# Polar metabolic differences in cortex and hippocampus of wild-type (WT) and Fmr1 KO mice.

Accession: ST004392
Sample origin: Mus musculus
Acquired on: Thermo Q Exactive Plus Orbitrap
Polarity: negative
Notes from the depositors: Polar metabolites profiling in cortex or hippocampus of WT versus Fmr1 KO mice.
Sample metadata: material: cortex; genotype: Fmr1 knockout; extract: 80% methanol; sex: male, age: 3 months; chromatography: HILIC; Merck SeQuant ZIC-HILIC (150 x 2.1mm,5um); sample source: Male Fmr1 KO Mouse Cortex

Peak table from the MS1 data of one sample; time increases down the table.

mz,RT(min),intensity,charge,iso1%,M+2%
154.998,11.24,5.6e4,-,-,-
164.115,11.24,3.4e4,-,-,-
158.934,11.24,2.9e4,-,-,-
130.086,11.26,2.4e5,-,-,-
118.941,11.26,8.0e4,-,-,-
190.991,11.26,7.8e4,-,-,-
128.071,11.26,5.3e4,-,-,-
166.065,11.26,3.9e4,-,-,-
310.979,11.26,3.7e4,-,-,-
262.057,11.26,3.0e4,-,-,-
432.971,11.29,2.0e5,-,-,-
187.024,11.29,5.9e4,-,-,-
79.956,11.29,5.6e4,-,-,-
191.038,11.29,4.3e4,-,-,-
368.999,11.29,1.8e5,1,14,3
231.031,11.31,1.4e5,-,-,-
560.034,11.31,4.4e4,1,19,-
526.023,11.31,4.0e4,-,-,-
986.517,11.31,3.8e4,-,-,-
143.034,11.31,2.8e4,-,-,-
89.026,11.31,2.8e4,-,-,-
301.531,11.33,9.3e4,2,18,-
187.144,11.33,5.1e4,-,-,-
125.023,11.33,3.7e4,-,-,-
121.028,11.36,3.0e5,-,-,-
107.035,11.36,2.5e5,-,-,-
463.071,11.36,2.1e5,1,21,-
175.061,11.36,4.1e4,-,-,-
481.978,11.36,3.8e4,1,13,-
152.926,11.36,3.7e4,-,-,-
140.965,11.36,3.0e4,-,-,-
484.049,11.38,1.6e5,1,17,4
83.024,11.38,1.3e5,-,-,-
145.051,11.38,1.1e5,-,-,-
134.035,11.38,7.1e4,-,-,-
163.061,11.38,6.8e4,-,-,-
130.040,11.38,6.4e4,-,-,-
105.045,11.38,6.4e4,-,-,-
136.051,11.38,5.9e4,-,-,-
150.066,11.38,5.1e4,-,-,-
81.044,11.38,5.1e4,-,-,-
107.024,11.38,4.9e4,-,-,-
92.024,11.38,4.8e4,-,-,-
186.078,11.38,4.5e4,-,-,-
208.534,11.38,3.4e4,-,-,-
155.107,11.38,3.3e4,-,-,-
127.050,11.38,3.1e4,-,-,-
137.035,11.38,3.0e4,-,-,-
525.020,11.41,2.7e5,-,-,-
606.075,11.41,4.9e4,1,17,-
310.902,11.41,4.7e4,-,-,-
292.892,11.41,9.0e4,-,-,-
626.053,11.41,5.7e4,1,15,-
259.013,11.43,6.4e4,-,-,-
282.029,11.43,5.6e4,-,-,-
262.006,11.43,4.3e4,-,-,-
369.590,11.43,3.1e4,-,-,-
216.135,11.46,6.3e4,-,-,-
191.012,11.46,6.0e4,-,-,-
198.917,11.46,3.1e4,-,-,-
740.188,11.48,4.4e4,-,-,-
201.113,11.48,3.6e4,-,-,-
206.162,11.48,2.8e4,-,-,-
399.010,11.48,7.0e4,1,11,-
432.126,11.50,1.6e5,-,-,-
254.982,11.50,4.6e4,-,-,-
131.081,11.53,8.7e4,-,-,-
885.585,11.53,6.2e4,-,-,-
962.681,11.55,6.4e4,-,-,-
145.051,11.58,1.3e5,-,-,-
148.051,11.58,9.1e4,-,-,-
91.029,11.58,8.7e4,-,-,-
134.035,11.58,7.3e4,-,-,-
133.051,11.58,6.7e4,-,-,-
157.051,11.58,5.9e4,-,-,-
123.055,11.58,5.2e4,-,-,-
114.018,11.58,3.4e4,-,-,-
962.637,11.60,6.1e4,-,-,-
272.089,11.60,5.6e4,-,-,-
376.100,11.60,4.5e4,-,-,-
94.029,11.60,3.1e4,-,-,-
338.049,11.63,8.0e4,-,-,-
480.931,11.63,7.8e4,-,-,-
556.926,11.65,3.5e4,-,-,-
143.107,11.67,2.4e5,1,10,-
416.966,11.67,1.4e5,1,12,-
458.948,11.67,1.0e5,1,9,-
700.968,11.67,6.0e4,-,-,-
376.945,11.67,5.9e4,1,9,-
436.967,11.67,5.8e4,-,-,-
496.933,11.67,5.7e4,-,-,-
438.948,11.67,4.0e4,-,-,-
678.986,11.68,1.6e5,1,13,7
194.946,11.70,7.2e4,-,-,-
398.956,11.70,5.2e4,-,-,-
314.880,11.70,4.1e4,-,-,-
107.043,11.70,4.1e4,-,-,-
86.023,11.70,3.4e4,-,-,-
400.951,11.70,2.9e4,-,-,-
236.902,11.70,6.6e4,-,-,-
339.006,11.70,2.9e4,-,-,-
122.035,11.72,7.6e4,-,-,-
382.953,11.72,7.4e4,-,-,-
241.012,11.72,6.9e4,-,-,-
478.922,11.72,4.6e4,-,-,-
464.098,11.72,3.9e4,1,24,-
405.135,11.75,6.2e4,1,20,-
440.937,11.75,4.4e4,-,-,-
404.095,11.75,4.1e4,1,16,-
660.975,11.75,4.0e4,-,-,-
330.902,11.75,3.8e4,-,-,-
518.915,11.75,3.1e4,-,-,-
223.001,11.75,2.8e4,-,-,-
174.946,11.77,2.6e5,-,-,-
252.924,11.77,1.1e5,-,-,-
130.040,11.77,8.0e4,-,-,-
234.913,11.80,1.8e5,-,-,-
254.913,11.80,9.4e4,-,-,-
418.955,11.80,9.4e4,1,11,-
312.891,11.80,8.3e4,-,-,-
121.051,11.80,7.6e4,-,-,-
118.040,11.80,6.8e4,-,-,-
147.067,11.80,4.1e4,-,-,-
342.960,11.80,6.4e4,-,-,-
159.984,11.82,5.1e4,-,-,-
390.116,11.85,1.4e5,1,16,3
131.034,11.87,8.1e4,-,-,-
164.115,11.87,3.2e4,-,-,-
294.881,11.87,3.1e4,-,-,-
285.271,11.87,3.0e4,-,-,-
304.061,11.89,1.1e5,1,11,11
136.948,11.89,4.7e4,-,-,-
99.007,11.89,3.5e4,-,-,-
115.075,11.92,2.6e5,-,-,-
307.080,11.92,1.2e5,-,-,-
254.991,11.92,1.0e5,-,-,-
113.023,11.92,2.9e4,-,-,-
116.958,11.92,2.9e4,-,-,-
159.113,11.94,1.1e5,-,-,-
145.051,11.99,1.5e5,-,-,-
132.867,11.99,9.8e4,-,-,-
122.035,11.99,9.0e4,-,-,-
131.035,11.99,7.6e4,-,-,-
123.901,11.99,6.1e4,-,-,-
95.024,11.99,5.1e4,-,-,-
126.055,11.99,4.2e4,-,-,-
93.008,11.99,3.7e4,-,-,-
248.023,12.01,7.1e4,-,-,-
134.864,12.01,6.1e4,-,-,-
155.107,12.01,2.8e4,-,-,-
543.953,12.04,8.7e4,1,39,22
204.033,12.04,8.1e4,-,-,-
601.011,12.04,4.4e4,-,-,-
198.917,12.04,4.1e4,-,-,-
120.995,12.04,3.1e4,-,-,-
543.969,12.07,3.1e4,-,-,-
118.950,12.11,5.2e4,-,-,-
125.034,12.11,3.5e4,-,-,-
136.862,12.11,3.5e4,-,-,-
162.959,12.14,4.1e4,-,-,-
294.029,12.14,3.2e4,-,-,-
146.081,12.14,3.1e4,-,-,-
386.034,12.18,4.2e4,-,-,-
202.942,12.18,3.6e4,-,-,-
156.894,12.18,2.8e4,-,-,-
93.008,12.21,5.1e4,-,-,-
196.928,12.21,4.9e4,-,-,-
485.199,12.21,4.4e4,1,23,-
210.931,12.21,3.1e4,-,-,-
228.932,12.26,3.4e4,-,-,-
220.899,12.26,3.4e4,-,-,-
109.039,12.28,2.8e5,-,-,-
145.051,12.28,1.6e5,-,-,-
91.029,12.28,1.4e5,-,-,-
148.051,12.28,1.3e5,-,-,-
122.035,12.28,1.2e5,-,-,-
136.050,12.28,1.1e5,-,-,-
134.035,12.28,1.1e5,-,-,-
92.024,12.28,9.4e4,-,-,-
131.035,12.28,7.8e4,-,-,-
133.051,12.28,7.5e4,-,-,-
328.059,12.28,5.7e4,-,-,-
107.024,12.28,5.3e4,-,-,-
224.915,12.28,5.1e4,-,-,-
110.035,12.28,5.0e4,-,-,-
189.077,12.28,5.0e4,-,-,-
149.046,12.28,5.0e4,-,-,-
160.051,12.28,5.0e4,-,-,-
177.077,12.28,4.2e4,-,-,-
192.919,12.28,3.9e4,-,-,-
113.034,12.28,3.3e4,-,-,-
125.035,12.28,3.3e4,-,-,-
198.923,12.28,2.8e4,-,-,-
132.056,12.31,2.2e5,-,-,-
157.051,12.31,8.7e4,-,-,-
130.040,12.31,7.2e4,-,-,-
175.062,12.31,6.1e4,-,-,-
158.943,12.31,6.0e4,-,-,-
176.941,12.31,4.6e4,-,-,-
146.035,12.31,3.6e4,-,-,-
159.893,12.31,3.4e4,-,-,-
180.957,12.31,3.3e4,-,-,-
166.065,12.31,3.1e4,-,-,-
323.146,12.31,7.4e4,-,-,-
222.915,12.33,3.0e4,-,-,-
162.959,12.35,6.1e4,-,-,-
162.892,12.38,4.7e4,-,-,-
189.003,12.38,4.0e4,-,-,-
160.892,12.38,3.5e4,-,-,-
234.872,12.38,1.3e5,-,-,-
240.871,12.40,2.0e5,-,-,-
237.871,12.40,1.3e5,-,-,-
110.023,12.40,1.2e5,-,-,-
242.873,12.40,7.5e4,-,-,-
236.870,12.40,7.0e4,-,-,-
308.073,12.40,5.3e4,-,-,-
103.058,12.40,3.6e4,-,-,-
276.895,12.40,3.5e4,-,-,-
113.054,12.40,3.0e4,-,-,-
238.870,12.41,1.3e5,-,-,-
131.035,12.43,7.7e4,-,-,-
173.046,12.43,3.2e4,-,-,-
111.008,12.45,1.9e5,-,-,-
140.071,12.45,3.2e4,-,-,-
131.035,12.47,1.2e5,-,-,-
118.040,12.47,9.5e4,-,-,-
239.871,12.47,7.1e4,-,-,-
198.078,12.47,5.8e4,-,-,-
202.073,12.47,4.9e4,-,-,-
286.057,12.47,4.2e4,1,10,-
146.071,12.47,4.0e4,-,-,-
144.056,12.47,4.0e4,-,-,-
187.062,12.47,3.8e4,-,-,-
210.078,12.47,3.6e4,-,-,-
119.024,12.47,3.4e4,-,-,-
201.077,12.47,3.3e4,-,-,-
242.104,12.47,3.0e4,-,-,-
533.174,12.50,6.0e4,-,-,-
314.190,12.52,2.9e4,-,-,-
111.008,12.55,2.5e5,-,-,-
196.061,12.57,6.9e4,-,-,-
152.071,12.57,3.4e4,-,-,-
113.060,12.57,2.9e4,-,-,-
284.041,12.60,1.2e5,1,16,-
230.151,12.60,7.7e4,-,-,-
424.036,12.60,4.7e4,1,19,-
244.167,12.60,4.6e4,-,-,-
358.019,12.60,5.0e4,1,12,-
462.004,12.62,8.1e4,1,13,-
364.026,12.62,7.8e4,1,14,-
185.090,12.62,7.8e4,-,-,-
159.527,12.62,7.6e4,-,-,-
440.022,12.62,6.7e4,1,15,-
483.986,12.62,3.5e4,-,-,-
386.008,12.62,3.3e4,-,-,-
502.014,12.62,2.9e4,-,-,-
216.051,12.64,1.3e5,-,-,-
203.088,12.64,4.6e4,-,-,-
107.024,12.64,3.2e4,-,-,-
447.942,12.64,3.1e4,-,-,-
146.094,12.64,2.8e4,-,-,-
663.115,12.65,3.4e4,-,-,-
265.057,12.67,1.4e5,-,-,-
172.061,12.67,7.3e4,-,-,-
131.035,12.67,6.5e4,-,-,-
146.081,12.67,3.3e4,-,-,-
189.077,12.67,3.1e4,-,-,-
202.073,12.67,3.0e4,-,-,-
265.045,12.67,3.0e4,-,-,-
319.064,12.69,2.3e5,-,-,-
146.101,12.69,1.8e5,-,-,-
93.008,12.69,3.7e4,-,-,-
201.113,12.69,3.2e4,-,-,-
219.066,12.72,3.2e4,-,-,-
313.186,12.74,2.1e5,-,-,-
146.045,12.74,1.1e5,-,-,-
287.039,12.75,4.5e4,-,-,-
175.024,12.77,1.8e5,-,-,-
165.018,12.79,1.1e5,-,-,-
209.009,12.79,1.0e5,-,-,-
139.006,12.79,3.0e4,-,-,-
149.060,12.79,2.9e4,-,-,-
206.163,12.81,2.8e4,-,-,-
121.028,12.84,3.0e5,-,-,-
90.970,12.84,1.8e5,-,-,-
186.114,12.84,2.9e4,-,-,-
210.931,12.86,3.6e4,-,-,-
166.053,12.89,2.9e5,-,-,-
157.051,12.89,9.9e4,-,-,-
172.062,12.89,4.7e4,-,-,-
149.046,12.89,4.2e4,-,-,-
112.039,12.89,4.1e4,-,-,-
189.077,12.89,4.0e4,-,-,-
216.089,12.89,3.4e4,-,-,-
160.051,12.89,3.4e4,-,-,-
146.071,12.89,3.3e4,-,-,-
201.077,12.89,3.1e4,-,-,-
135.055,12.89,3.0e4,-,-,-
173.046,12.89,2.9e4,-,-,-
124.006,12.91,2.2e5,-,-,-
143.107,12.96,2.4e5,-,-,-
131.034,12.96,5.3e4,-,-,-
119.024,12.98,3.8e4,-,-,-
136.948,12.98,3.6e4,-,-,-
130.086,13.01,2.0e5,-,-,-
130.040,13.01,8.8e4,-,-,-
131.035,13.01,5.1e4,-,-,-
152.926,13.01,3.8e4,-,-,-
139.006,13.01,2.9e4,-,-,-
202.942,13.06,3.4e4,-,-,-
154.061,13.08,7.2e4,-,-,-
96.984,13.10,3.0e4,-,-,-
195.086,13.15,3.1e5,1,12,-
301.051,13.15,6.5e4,-,-,-
315.045,13.15,5.1e4,-,-,-
143.107,13.18,2.5e5,-,-,-
235.079,13.18,1.1e5,-,-,-
174.101,13.18,5.8e4,-,-,-
211.060,13.18,4.4e4,-,-,-
213.084,13.18,4.1e4,-,-,-
337.028,13.18,3.2e4,-,-,-
234.921,13.18,2.9e4,-,-,-
369.198,13.20,1.9e5,1,14,-
293.063,13.20,1.6e5,1,8,-
271.081,13.20,5.2e4,-,-,-
391.180,13.20,4.2e4,1,13,-
109.039,13.23,2.6e5,-,-,-
178.059,13.23,2.0e5,-,-,-
156.077,13.23,1.3e5,-,-,-
91.029,13.23,1.1e5,-,-,-
229.062,13.25,3.7e4,-,-,-
347.216,13.27,3.3e4,-,-,-
232.924,13.30,2.6e5,-,-,-
131.035,13.30,8.7e4,-,-,-
149.046,13.30,5.2e4,-,-,-
166.061,13.30,3.1e4,-,-,-
202.073,13.30,3.0e4,-,-,-
99.019,13.30,2.9e4,-,-,-
125.034,13.32,4.3e4,-,-,-
253.077,13.32,3.7e4,-,-,-
130.086,13.35,2.0e5,-,-,-
123.044,13.35,1.7e5,-,-,-
125.096,13.35,3.0e4,-,-,-
149.060,13.35,2.9e4,-,-,-
145.061,13.37,5.2e4,-,-,-
258.157,13.37,4.3e4,-,-,-
83.024,13.39,2.6e5,-,-,-
143.107,13.39,2.6e5,-,-,-
124.006,13.39,1.7e5,-,-,-
110.035,13.39,7.9e4,-,-,-
135.029,13.39,3.6e4,-,-,-
206.163,13.39,2.8e4,-,-,-
199.097,13.42,3.1e4,-,-,-
90.970,13.49,1.9e5,-,-,-
173.117,13.49,2.8e4,-,-,-
74.992,13.54,9.2e4,-,-,-
235.953,13.54,3.5e4,-,-,-
113.023,13.56,3.1e4,-,-,-
162.959,13.59,1.0e5,-,-,-
145.051,13.61,2.6e5,-,-,-
131.035,13.61,2.0e5,-,-,-
122.035,13.61,1.9e5,-,-,-
134.035,13.61,1.8e5,-,-,-
121.051,13.61,1.7e5,-,-,-
91.029,13.61,1.7e5,-,-,-
136.051,13.61,1.7e5,-,-,-
163.062,13.61,1.6e5,-,-,-
118.040,13.61,1.5e5,-,-,-
171.067,13.61,1.3e5,-,-,-
133.051,13.61,1.2e5,-,-,-
130.040,13.61,1.2e5,-,-,-
92.024,13.61,1.1e5,-,-,-
108.019,13.61,1.0e5,-,-,-
107.024,13.61,8.9e4,-,-,-
189.077,13.61,8.3e4,-,-,-
202.073,13.61,7.7e4,-,-,-
186.078,13.61,7.6e4,-,-,-
177.077,13.61,7.3e4,-,-,-
95.024,13.61,7.1e4,-,-,-
116.024,13.61,5.5e4,-,-,-
216.089,13.61,5.4e4,-,-,-
198.078,13.61,5.4e4,-,-,-
201.077,13.61,5.2e4,-,-,-
158.046,13.61,5.0e4,-,-,-
166.061,13.61,4.6e4,-,-,-
108.055,13.61,3.4e4,-,-,-
127.050,13.61,3.4e4,-,-,-
139.050,13.61,3.4e4,-,-,-
186.114,13.61,3.1e4,-,-,-
159.030,13.61,2.9e4,-,-,-
148.051,13.64,2.4e5,-,-,-
157.051,13.64,1.6e5,-,-,-
105.045,13.64,1.4e5,-,-,-
150.066,13.64,1.1e5,-,-,-
175.062,13.64,1.1e5,-,-,-
162.066,13.64,1.1e5,-,-,-
147.067,13.64,1.0e5,-,-,-
123.055,13.64,9.2e4,-,-,-
187.062,13.64,9.1e4,-,-,-
172.062,13.64,8.8e4,-,-,-
